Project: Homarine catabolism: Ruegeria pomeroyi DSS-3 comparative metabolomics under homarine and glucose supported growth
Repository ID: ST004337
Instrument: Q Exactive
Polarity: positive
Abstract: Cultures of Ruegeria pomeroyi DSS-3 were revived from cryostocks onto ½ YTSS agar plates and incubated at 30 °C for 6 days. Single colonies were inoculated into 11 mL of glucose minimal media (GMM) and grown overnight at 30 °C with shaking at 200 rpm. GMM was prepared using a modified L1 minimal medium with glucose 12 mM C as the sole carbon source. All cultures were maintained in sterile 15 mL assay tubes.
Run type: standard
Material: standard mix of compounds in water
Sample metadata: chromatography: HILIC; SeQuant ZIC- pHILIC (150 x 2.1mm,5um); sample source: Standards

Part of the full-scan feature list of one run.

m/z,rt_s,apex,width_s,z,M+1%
120.0657,497,2.7e4,18,-,-
126.0546,497,2.6e4,7,-,-
284.0988,497,2.1e4,6,-,-
200.9804,498,1.4e5,19,-,-
301.0497,498,9.3e4,14,-,-
145.9856,498,4.4e4,51,-,-
164.0153,498,3.7e4,10,-,-
216.9543,498,3.0e4,11,-,-
537.1655,498,2.1e4,6,-,-
124.0759,498,1.9e4,15,-,-
157.1700,498,1.8e4,15,-,-
512.1379,499,7.1e4,13,-,-
203.0461,499,6.7e4,23,-,-
440.0805,499,6.2e4,10,-,-
479.0417,499,5.2e4,11,-,-
323.0318,499,4.0e4,13,-,-
261.1273,499,3.2e4,10,-,-
389.0810,499,3.0e4,7,-,-
158.1540,499,2.3e4,13,-,-
351.1255,500,7.8e4,11,-,-
340.0106,500,6.8e4,13,-,-
177.9935,500,6.7e4,18,-,-
242.0069,500,2.6e4,14,-,-
201.0905,500,2.4e4,7,-,-
104.0373,501,3.0e4,17,-,-
87.0639,501,2.4e4,12,-,-
198.0908,501,2.1e4,8,-,-
142.1169,501,2.0e4,8,-,-
157.0642,502,5.5e4,15,-,-
261.0391,502,3.5e4,20,-,-
87.0923,502,3.0e4,11,-,-
418.0985,502,2.8e4,6,-,-
243.0262,502,2.7e4,11,-,-
112.0760,502,2.7e4,7,-,-
579.1104,502,2.6e4,9,-,-
243.1009,503,1.2e5,11,-,-
87.0559,503,8.0e4,117,-,-
185.0956,503,5.5e4,13,-,-
352.2594,503,2.7e4,28,-,-
82.0144,503,2.6e4,9,-,-
